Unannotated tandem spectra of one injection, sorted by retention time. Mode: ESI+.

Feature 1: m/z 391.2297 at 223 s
ProductMz,Relative intensity
389.1906,100
345.1663,45
347.1817,25
389.2543,24
246.1372,22
193.0837,20
331.1832,20
313.1942,18
149.0217,16
273.1250,16
330.1026,16
149.1019,15
207.0566,15
233.1544,15
239.1307,15
321.1561,15
278.1046,14
308.9019,14
133.0632,14
224.8776,14
211.9859,14
220.0684,14

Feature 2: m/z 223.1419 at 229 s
ProductMz,Relative intensity
149.0235,100
221.1148,55
177.0533,31
161.0957,27
142.9735,18
150.0311,18
221.1510,18
131.0458,17
220.9283,17
134.9778,17
97.1002,15
121.1137,15
135.0819,15
165.1743,15
196.9359,15
221.0378,14
91.9570,14
146.9973,13
166.0349,13
142.0919,13
151.0035,12
182.9889,12

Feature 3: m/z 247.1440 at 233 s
ProductMz,Relative intensity
245.0802,100
135.0529,14
192.0699,13
134.1120,12
129.0755,11
189.0914,11
200.0596,11
209.1553,11
198.9745,11
137.0553,10
244.1564,10
140.1466,10
195.0689,10
120.0296,9
187.1477,9
236.9318,9
213.9172,9
160.9476,9
203.0662,9
208.1375,9
135.1143,8
232.9293,8

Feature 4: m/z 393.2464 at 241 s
ProductMz,Relative intensity
391.2052,100
347.1832,32
191.1003,27
233.1172,24
205.0802,24
375.2150,22
295.1463,22
277.1432,22
223.1259,21
329.2102,20
390.1943,20
313.0988,19
247.1252,18
149.0945,17
194.1167,16
305.1875,16
325.2136,16
171.1257,15
221.1468,15
330.9928,15
213.1088,14
221.1237,14

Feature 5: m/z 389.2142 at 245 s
ProductMz,Relative intensity
387.1759,100
247.1282,74
345.1707,69
305.1347,59
205.0796,56
152.9445,52
373.1960,47
347.1880,46
243.0960,44
329.8751,43
291.1289,42
274.1195,42
324.1237,42
305.1878,41
238.9093,40
46.0022,39
171.0790,39
203.0609,39
265.1193,39
289.1559,39
346.1692,39
297.0440,38

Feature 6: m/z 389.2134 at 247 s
ProductMz,Relative intensity
387.1781,100
223.1240,85
345.1679,85
343.1504,54
255.1039,50
387.2129,50
192.1183,50
315.0888,40
369.1740,37
342.1545,36
135.0529,35
233.1118,34
237.1158,34
245.1103,34
273.1411,34
340.8598,33
383.7064,33
124.0688,32
225.1251,32
229.1193,32
278.1772,32
207.0936,31

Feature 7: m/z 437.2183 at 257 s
ProductMz,Relative intensity
435.2354,100
349.1642,50
363.2202,36
276.9713,34
132.9901,33
361.9241,33
417.0671,33
194.0008,32
292.1458,31
347.8826,31
372.2621,31
183.0649,30
420.9988,30
184.9630,30
225.1529,30
214.9235,29
218.8100,29
314.8359,29
275.1723,28
240.9909,28
361.1553,27
367.9009,27

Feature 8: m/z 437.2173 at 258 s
ProductMz,Relative intensity
435.2332,100
167.0676,55
332.1600,44
180.0848,41
371.1867,39
227.1248,37
390.8671,36
417.2212,36
434.2201,36
107.9635,36
209.1181,36
177.0899,34
339.2064,34
345.1289,34
234.9480,33
254.1453,33
361.1649,33
331.0690,32
337.1079,32
434.1094,32
198.0437,31
347.1423,31

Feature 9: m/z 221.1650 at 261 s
ProductMz,Relative intensity
161.1299,100
179.1418,90
133.1010,84
95.0854,68
180.9460,56
144.0941,53
165.0888,49
178.9431,49
180.1272,48
182.9591,47
119.0850,45
166.9541,45
198.1386,45
153.9698,44
161.0940,44
217.0960,44
150.9568,43
194.0471,43
163.1082,42
165.0411,41
98.9683,39
121.1004,39

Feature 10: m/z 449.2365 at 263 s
ProductMz,Relative intensity
331.1532,100
243.9377,96
193.0855,93
344.0059,76
401.1867,75
372.9143,63
319.0909,57
293.1326,56
321.8344,54
433.5291,54
341.2317,52
142.0470,51
247.1344,51
295.1705,51
398.6853,51
315.9981,50
259.1283,49
307.1136,49
323.1747,49
376.1692,49
391.2057,49
405.2289,49

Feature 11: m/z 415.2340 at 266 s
ProductMz,Relative intensity
119.0852,100
120.0872,22
135.0779,19
281.1286,8
91.0543,6
285.1459,6
413.2604,6
277.1135,6
353.6863,5
369.1653,5
117.0707,5
73.9912,5
413.1898,5
223.1354,5
233.1214,4
147.0632,4
379.0743,4
334.3004,4
282.9017,4
286.1854,4
362.0297,4
373.1416,4

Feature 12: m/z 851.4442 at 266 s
ProductMz,Relative intensity
437.1933,100
438.1957,35
344.1318,10
439.1920,10
268.9608,8
140.1487,8
736.6997,8
760.3759,8
158.9595,7
173.1132,7
453.1624,7
440.9125,6
644.6324,6
689.7074,6
494.9272,6
596.7261,6
720.3524,6
776.8192,6
780.2123,6
439.2599,5

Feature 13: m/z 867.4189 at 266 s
ProductMz,Relative intensity
453.1651,100
454.1714,27
437.1956,22
455.1754,20
452.0234,10
260.1587,10
417.0545,9
799.3585,9
278.0752,8
158.9620,8
456.1601,8
134.9990,7
375.2245,7
254.8950,7
325.1712,7
391.1943,7
535.2720,7
801.0363,7
710.7795,7
325.0312,7
603.9044,6
701.8085,6

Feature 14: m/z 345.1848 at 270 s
ProductMz,Relative intensity
343.1859,100
107.0929,47
191.1277,43
197.0084,42
343.1486,38
263.1236,37
271.0072,36
311.1198,35
239.0381,35
281.9444,35
140.1106,34
235.1307,33
213.0186,32
312.0614,32
300.2181,31
150.0974,30
152.9688,30
253.9799,30
235.0971,29
273.9641,29
237.2351,29
306.9666,29

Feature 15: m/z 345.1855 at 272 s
ProductMz,Relative intensity
343.1816,100
247.1244,51
266.2221,47
197.1120,46
224.1768,43
301.9798,42
231.1287,41
281.9013,41
129.0236,40
263.1169,40
327.1116,40
343.1203,40
191.1017,39
282.9382,39
323.1138,39
218.9361,38
241.1509,38
259.1352,38
265.1451,38
304.9373,38
147.0456,37
258.9270,37

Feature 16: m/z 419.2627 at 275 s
ProductMz,Relative intensity
417.2228,100
345.1654,94
247.1292,55
343.1505,42
402.8286,41
52.0462,40
352.9970,40
167.0726,38
120.0864,37
400.2381,37
122.0552,37
155.1081,36
148.0682,34
336.8933,34
178.0937,32
283.9298,32
373.2021,32
218.9594,31
372.1801,30
373.0330,29
138.0732,29
172.9557,29

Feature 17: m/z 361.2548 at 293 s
ProductMz,Relative intensity
359.2187,100
359.1828,79
226.9493,76
107.9654,58
197.0950,56
273.1938,56
238.1035,55
299.2013,52
313.1805,52
281.1896,51
300.9151,51
171.0995,49
267.2653,49
109.0581,48
158.9640,47
177.0949,47
247.1232,47
282.1650,46
343.2489,46
219.0624,45
244.9766,45
297.1806,45

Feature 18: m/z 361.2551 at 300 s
ProductMz,Relative intensity
359.2112,100
345.2287,83
226.9489,80
216.1677,54
233.1544,54
216.0595,53
292.8973,52
320.2081,51
159.0822,47
247.1312,47
220.1068,46
303.2311,46
359.1680,46
339.1574,45
238.0823,44
223.1142,43
261.1434,43
317.2094,43
203.8727,42
211.1522,42
280.1763,42
130.9206,41

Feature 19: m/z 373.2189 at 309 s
ProductMz,Relative intensity
371.1824,100
261.1465,82
289.1726,78
329.1629,77
359.2196,77
295.9468,61
107.9675,60
274.1652,56
177.0817,55
332.8890,55
214.9139,54
253.1464,51
197.9342,50
232.9269,50
291.1488,50
152.0791,49
197.0783,49
288.0767,49
291.1968,49
305.8831,49
133.0630,48
292.0223,47

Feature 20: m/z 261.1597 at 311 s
ProductMz,Relative intensity
259.1634,100
259.2866,93
241.9551,75
197.0868,67
237.8918,61
221.9324,51
178.9889,49
100.9244,48
169.0129,48
202.7885,47
218.9772,47
247.1248,46
204.1484,45
202.1711,44
123.0777,42
259.1286,42
180.9832,41

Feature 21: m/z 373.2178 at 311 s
ProductMz,Relative intensity
288.9254,100
193.0809,68
151.0867,66
261.1466,61
291.1500,61
331.8478,61
275.1483,59
280.9029,56
127.0529,52
229.1237,52
326.0756,49
371.1900,48
231.1528,44

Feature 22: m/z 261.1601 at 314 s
ProductMz,Relative intensity
259.1687,100
259.1248,94
259.2149,87
197.9677,84
175.8838,78
166.9593,75
135.0379,71
179.9589,71
227.1004,70
166.9824,67
177.9434,67
220.1064,67
136.0389,64
259.2803,61
245.1012,59
203.1739,57
243.0893,57
105.0690,55
157.0775,55
211.1027,55
181.9885,52
219.0918,52

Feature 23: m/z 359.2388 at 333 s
ProductMz,Relative intensity
258.1584,100
357.2035,94
357.1474,86
263.1620,82
335.2611,82
324.2058,79
279.1244,77
259.0165,76
302.1665,76
209.1900,75
201.1677,73
280.1795,72
277.2136,70
129.0236,69
299.1984,69
217.1198,66
114.0825,65
194.1278,65
46.0008,63
231.1467,63
279.1643,63
292.9177,63

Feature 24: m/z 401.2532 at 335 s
ProductMz,Relative intensity
399.2126,100
289.1378,46
247.1351,37
273.1113,34
286.1473,32
371.8379,32
266.1631,32
321.0592,32
336.4168,31
289.1076,28
174.0645,28
316.1547,28
363.1350,28
123.0752,27
220.9191,27
242.0971,27
212.9777,26
290.1373,26
325.1161,26
367.1627,26
392.3274,26
399.3045,26

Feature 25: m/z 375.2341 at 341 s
ProductMz,Relative intensity
373.1983,100
331.1891,29
263.1580,19
288.9321,18
359.2230,17
372.9139,16
353.6667,15
133.0585,14
251.1258,14
298.8128,14
201.1309,14
189.1243,12
201.9956,12
272.8815,12
229.1177,12
290.0869,12
175.1167,12
277.1427,12
314.1818,12
235.1003,12
199.1290,11
219.0744,11

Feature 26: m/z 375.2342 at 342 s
ProductMz,Relative intensity
373.1964,100
331.1787,17
327.1614,15
356.3776,11
331.2348,10
203.1086,10
352.2565,10
267.1805,10
193.0834,9
289.1516,9
335.1513,9
149.0894,9
266.1047,9
352.1930,8
364.1408,8
177.0736,8
207.1020,8
219.1330,8
291.1569,8
310.1689,8
299.1600,8
175.0664,8

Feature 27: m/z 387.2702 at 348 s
ProductMz,Relative intensity
287.1597,100
48.0107,40
289.1448,33
342.1616,32
222.1070,31
349.1255,31
53.9559,29
315.1593,29
385.2357,29
179.9722,28
371.1704,28
168.0746,27
308.8697,27
367.1627,27
237.1460,27
367.1016,26
364.9198,25
189.1213,25
156.9851,24
319.1469,24
379.9142,24
191.1137,23

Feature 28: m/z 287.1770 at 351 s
ProductMz,Relative intensity
207.1030,100
220.9319,77
242.1323,61
224.9737,53
152.9448,52
177.1273,52
183.1080,52
221.2338,48
244.2336,46
170.9544,44
149.1022,42
151.1140,42
285.2794,42
193.0621,40
222.9037,39
126.0055,37
157.1554,37
203.0726,37
107.0845,36
132.9877,36
165.0546,36
169.9565,36

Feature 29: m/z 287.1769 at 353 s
ProductMz,Relative intensity
285.2829,100
285.2207,97
97.0649,93
227.0887,93
250.9442,93
133.1016,88
142.0730,85
129.8274,81
220.9342,81
241.9613,81
101.0564,79
128.0645,79
243.1734,76
149.1310,74
236.9810,74
209.0144,72
227.1577,72
238.9060,72
245.0143,72
263.1233,71
135.0357,67
74.9167,66

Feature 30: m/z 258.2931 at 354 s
ProductMz,Relative intensity
256.2982,100
137.0670,37
148.0512,36
173.9885,35
234.9598,35
251.1111,33
125.1286,32
162.9740,32
217.0991,31
229.9710,31
256.2622,30
149.1315,29
197.9678,29
256.1829,29
161.1335,28
191.0699,28
216.1412,28
175.0113,28
165.1640,26
180.9590,26
151.9416,25
219.0978,25

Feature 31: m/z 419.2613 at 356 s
ProductMz,Relative intensity
417.2228,100
331.1505,77
403.2443,40
343.1499,40
167.0685,37
302.1455,30
404.2437,30
147.0394,29
218.1296,24
232.1523,22
359.2166,22
401.2314,21
306.2696,21
332.1628,20
164.2036,19
165.0847,19
348.8359,18
189.0888,18
333.1617,18
247.1340,17
400.2174,17
374.2062,17

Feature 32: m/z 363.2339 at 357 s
ProductMz,Relative intensity
361.2316,100
347.2623,34
158.9604,26
361.1884,19
257.1903,18
263.1655,17
352.1970,16
167.0699,15
321.2556,14
214.9255,14
159.1347,13
205.0934,13
227.1844,13
251.1142,13
123.0820,13
318.0423,13
161.0638,12
183.1099,12
156.1211,12
286.2990,12
292.9310,12
322.2445,12

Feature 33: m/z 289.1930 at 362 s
ProductMz,Relative intensity
287.1603,100
273.2162,4
160.1377,4
268.2939,4
276.0495,4
262.9062,4
286.9251,3
231.1702,3
140.1045,3
287.3111,3
214.1380,3
220.9295,3
250.9638,3
269.2761,3
163.1058,3
176.0102,3
233.7770,3

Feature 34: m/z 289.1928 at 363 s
ProductMz,Relative intensity
287.1607,100
287.3114,29
220.9405,9
201.0966,9
227.9407,9
236.9559,9
265.9649,9
262.1453,8
149.0091,8
232.1276,8
211.8289,8
244.2167,8
149.0942,7
204.8937,7
225.1786,7
237.1091,7
287.2390,7
204.1223,7
223.0927,7
226.9322,7
286.3043,6
247.1618,6

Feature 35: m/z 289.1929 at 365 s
ProductMz,Relative intensity
287.1616,100
160.1278,25
287.3108,23
198.0992,20
287.1244,19
135.0609,17
123.0443,15
228.1151,14
133.9805,13
246.9022,13
175.1183,13
189.1651,13
226.9442,13
249.1214,13
249.1622,12
122.0616,12
151.8605,12
230.8891,11
144.1059,11
165.9910,11
265.1703,11
108.1205,11

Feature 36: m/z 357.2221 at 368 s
ProductMz,Relative intensity
314.8802,100
154.9394,98
283.9865,98
153.0918,94
237.9620,94
288.9227,94
309.8990,94
279.2470,92
355.1855,92
251.2150,90
296.2958,88
155.1055,84
313.2154,84
355.2791,84
277.1695,82
205.1589,80
232.0338,80
330.2104,80
288.1642,78
220.9401,76
121.1026,74
243.1388,74

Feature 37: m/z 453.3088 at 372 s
ProductMz,Relative intensity
307.1857,100
309.2015,82
308.1972,80
263.1583,72
357.2134,56
388.9879,47
338.2039,44
219.0983,42
277.0962,42
272.9307,41
222.1681,40
377.9580,40
96.9962,39
217.1079,39
170.0624,38
360.2283,38
391.2208,37
418.9415,37
306.1756,36
97.0786,34
318.8735,34
165.0898,34

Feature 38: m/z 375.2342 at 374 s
ProductMz,Relative intensity
373.1931,100
329.1688,56
301.1802,49
317.1771,47
301.1438,44
301.2192,31
358.2084,30
112.9204,28
306.0330,28
307.6821,28
360.3910,28
190.1357,26
226.9657,26
320.1865,24
323.2353,24
109.1018,24
288.9220,24
305.0171,24
207.0565,23
236.1359,23
105.0712,22
249.1062,22

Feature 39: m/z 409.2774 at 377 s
ProductMz,Relative intensity
279.1548,100
281.1706,52
280.1656,49
407.1849,43
282.1683,40
406.2590,34
167.1140,24
393.2001,21
347.1800,21
163.0937,21
373.2180,20
309.2017,19
223.1428,18
333.0731,18
181.0423,18
367.2552,18
308.2014,17
309.1694,17
366.7976,17
215.0397,17
235.1324,17
293.1121,17

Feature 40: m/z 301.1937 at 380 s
ProductMz,Relative intensity
284.1111,100
201.0068,96
230.9259,95
183.8678,81
299.1613,77
258.2791,75
117.0695,74
241.2436,74
233.1543,70
128.0600,68
259.2828,68
236.1395,65
239.1460,65
133.0609,63
129.0733,61
223.1617,61
255.1744,56

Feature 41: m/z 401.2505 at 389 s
ProductMz,Relative intensity
399.2144,100
353.2329,20
273.1451,20
283.2579,20
123.0976,19
175.1537,18
184.1135,17
199.0758,17
313.1668,17
386.2141,16
303.1787,16
260.1679,15
260.9711,15
293.2142,15
301.1863,15
249.2509,14
399.3332,14
185.9518,14
159.9696,14
274.1424,14
291.1186,14
327.1945,14

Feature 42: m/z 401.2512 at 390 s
ProductMz,Relative intensity
399.2178,100
385.2302,46
315.1471,34
399.3028,29
355.1852,28
219.1068,27
329.1750,27
298.9265,26
358.2405,25
317.2126,25
259.1863,24
317.8687,24
358.3762,24
310.8393,24
338.2086,24
301.0984,22
181.0315,22
288.9288,22
399.1501,22
137.0554,21
197.0617,21
234.1278,21

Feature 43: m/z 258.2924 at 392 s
ProductMz,Relative intensity
256.3000,100
219.1124,34
226.1804,33
178.9963,30
197.1368,30
245.1666,30
170.0622,29
113.1340,29
189.0311,28
236.1204,28
165.0206,26
208.9105,26
254.9290,26
161.0763,25
175.9999,25
197.9733,25
256.2649,25
197.0222,24
141.0639,23
156.0514,23
205.1276,23
141.1609,22

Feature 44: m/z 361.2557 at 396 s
ProductMz,Relative intensity
359.2169,100
226.9536,59
149.0587,34
147.1202,27
249.1122,27
176.1294,26
205.1248,26
317.2065,26
316.1963,25
125.0929,22
207.0993,21
109.0954,21
247.1683,21
283.1856,21
247.1370,20
299.1980,20
134.9985,20
259.1604,20
293.1542,20
162.0630,19
249.1405,19
297.1805,19

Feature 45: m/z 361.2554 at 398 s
ProductMz,Relative intensity
359.2158,100
158.9618,24
239.1916,15
131.0820,13
135.0793,13
128.0597,13
335.8692,13
302.1242,12
194.1190,12
197.0360,12
305.8617,12
341.1387,12
248.1735,12
286.3188,11
245.1944,11
265.1346,11
299.2252,11
226.9496,11
345.2351,11
301.1701,10
323.2524,10
121.1069,10

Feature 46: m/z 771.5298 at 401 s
ProductMz,Relative intensity
226.9476,100
419.8704,58
90.9766,53
768.5414,51
693.7803,48
303.1494,47
652.2477,47
347.2019,46
679.8870,46
482.8148,45
350.1826,44
133.9829,43
135.0517,43
371.1666,43
401.2478,43
597.2783,43
727.0802,43
329.9791,41
492.8817,40
540.8563,40
612.0931,40
647.0732,40

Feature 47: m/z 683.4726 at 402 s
ProductMz,Relative intensity
402.2258,100
482.8111,57
401.2882,51
405.1891,49
131.0823,46
608.2592,45
401.2246,44
226.9477,43
334.8567,43
606.3071,43
271.1547,39
361.1881,34

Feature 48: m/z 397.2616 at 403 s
ProductMz,Relative intensity
377.1732,100
301.1374,94
245.8998,91
321.1738,87
395.2943,84
280.1668,78
81.0551,73
355.0193,73
279.1634,66
283.0553,66
161.0942,64
151.0744,63
271.0828,63
319.2150,63
372.8755,63
91.0546,59
217.1021,58
171.0684,56
177.1215,56
88.0131,55
128.0668,55
263.1232,55

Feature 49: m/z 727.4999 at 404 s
ProductMz,Relative intensity
149.1361,100
601.0950,75
167.0704,73
451.2195,71
306.9987,70
347.2253,68
371.1640,68
479.8034,68
607.2299,68
458.7169,66
513.0269,66
663.6448,66
574.3793,64
277.1830,63
348.2238,59

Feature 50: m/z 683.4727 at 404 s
ProductMz,Relative intensity
401.2244,100
402.2290,82
237.9260,72
597.3307,64
226.9565,63
329.1455,58
435.2385,58
387.2400,56
301.1783,54
521.7827,54
484.8609,53
622.4399,53
409.2303,49
548.4387,49
185.0764,47
151.0258,46
546.1618,46
189.0399,44
222.9004,43
273.8792,43

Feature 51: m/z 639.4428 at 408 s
ProductMz,Relative intensity
161.1297,100
539.4097,97
553.3028,86
135.0802,84
362.9273,83
385.0025,83
188.0585,81
301.2056,81
112.0466,79
327.1941,79
530.9973,79
261.1512,76
636.3505,76
489.1825,74
637.2897,74
361.2222,72
121.0985,71
216.9146,69
305.1703,69
359.2145,69
271.1518,67
193.0174,66

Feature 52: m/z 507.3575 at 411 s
ProductMz,Relative intensity
142.0634,100
181.9484,92
237.1095,92
132.9827,86
376.8677,86
396.9142,80
279.1442,78
303.0111,78
219.1037,76
505.2697,76
243.1204,75
352.1075,73
357.2126,73
423.8484,73
200.1047,71
249.9738,71
261.1187,71
370.8718,71
420.7522,71
421.2199,71
356.9005,69
464.2228,69

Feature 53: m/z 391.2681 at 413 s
ProductMz,Relative intensity
181.0810,100
373.2285,59
287.1581,52
227.0866,46
305.1638,40
347.2388,37
389.2495,36
350.8887,33
388.2403,32
223.0601,32
280.9156,32
384.1623,32
225.1189,29
271.1052,27
333.1973,27
367.1168,27
382.2220,27
343.1489,26
172.1136,25
251.1265,25
292.2600,25
386.7530,25

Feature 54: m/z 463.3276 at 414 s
ProductMz,Relative intensity
337.1678,100
142.0609,82
378.1955,75
391.2029,75
376.9021,70
377.1997,70
420.1706,70
461.2253,70
241.1257,68
443.1497,66
425.2834,64
217.0461,62
338.1514,52

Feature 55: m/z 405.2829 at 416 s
ProductMz,Relative intensity
403.2423,100
402.7564,24
226.9523,18
402.2513,16
360.1891,16
403.2116,15
345.8756,14
115.0154,11
297.2526,11
371.8075,11
292.1582,11
192.1084,10
330.1745,10
399.9692,10
334.9256,10
347.9182,10
237.1033,10
317.1803,10
277.1458,9
137.0599,9
218.1237,9
297.7985,9

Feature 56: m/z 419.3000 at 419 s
ProductMz,Relative intensity
275.1199,100
373.2242,56
388.3159,56
218.0850,52
276.1300,50
278.1434,49
270.1553,47
277.1244,46
341.1935,45
127.0301,44
333.1533,44
123.0773,42
408.7211,42
159.1167,41
302.1378,40
282.8903,39
108.9580,37
171.0757,37
239.1021,37
279.7290,37
301.1447,36
417.2130,36

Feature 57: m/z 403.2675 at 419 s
ProductMz,Relative intensity
401.2269,100
240.0263,26
231.1157,24
317.8393,23
326.8477,23
371.7414,22
136.9315,20
283.2687,20
233.2021,19
315.1517,19
209.1116,18
214.9075,18
215.0359,18
343.2259,18

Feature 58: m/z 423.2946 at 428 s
ProductMz,Relative intensity
307.1873,100
308.1949,90
309.2024,61
310.2034,20
288.9159,9
421.2518,9
221.1511,6
279.1580,6
166.0936,5
222.1568,5
280.1730,5
343.2216,5
421.2249,5
128.0462,4
361.2282,4
344.2264,4
152.0715,4
420.2815,4
143.0851,4
151.1109,4
278.2068,4
353.0301,4

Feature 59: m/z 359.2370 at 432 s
ProductMz,Relative intensity
272.1730,100
231.1367,62
313.1830,46
357.1456,38
232.1354,36
202.0413,32
158.9649,29
330.3599,29
226.9471,28
166.0942,28
274.9375,27
309.1227,26
328.1893,25
315.1922,25
195.0999,24
316.9933,24
341.2091,23
357.3639,23
108.0898,22
235.9041,22
320.8998,22
90.9731,21

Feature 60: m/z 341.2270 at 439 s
ProductMz,Relative intensity
193.1246,100
339.1488,69
289.0674,64
125.0885,60
293.2175,59
207.0995,57
277.2156,57
234.1217,54
121.0984,52
154.8406,52
119.0874,51
165.1308,51
206.9076,49
275.1995,49
310.0957,49
174.9982,48
293.1288,48
295.2283,48
195.1273,47
250.9378,47
109.0665,45
113.0939,45

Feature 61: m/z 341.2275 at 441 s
ProductMz,Relative intensity
137.0956,100
261.1505,100
202.1055,82
173.1308,81
311.9625,78
278.8677,74
300.3210,72
123.0973,71
165.9935,71
245.0323,71
308.1634,71
314.7105,71
148.0171,68
195.1408,66
286.8478,66
254.8621,65
235.0937,62
163.1466,59
169.1005,59
247.2369,59
321.2480,59
321.3087,59

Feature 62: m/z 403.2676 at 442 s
ProductMz,Relative intensity
401.2289,100
387.2502,75
218.1323,68
346.2049,57
251.1649,38
347.2255,37
310.0392,29
360.2468,28
179.1481,26
236.0989,25
317.0171,25
323.1989,25
375.2500,25
218.1735,24
320.1896,24
331.2094,24
145.0681,23
216.8086,23
293.1761,23
338.9185,23
278.9078,23
303.1771,23

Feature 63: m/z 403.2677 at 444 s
ProductMz,Relative intensity
401.2224,100
385.2443,35
315.1531,31
387.2525,29
287.1920,26
198.2450,26
401.2706,26
250.9059,25
291.1553,24
140.0705,23
191.1084,23
181.0794,23
345.2081,23
372.6559,23
250.1102,22
191.0202,21
319.1849,20
123.1216,20
228.1723,20
360.2545,20
401.1362,19
129.0686,19

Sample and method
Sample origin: Cyanobacteria
MS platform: maXis
Preparation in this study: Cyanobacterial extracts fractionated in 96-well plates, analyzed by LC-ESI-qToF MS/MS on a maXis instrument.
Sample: method: LC-ESI-qToF MS/MS, maXis
Study: Cyanobacteria
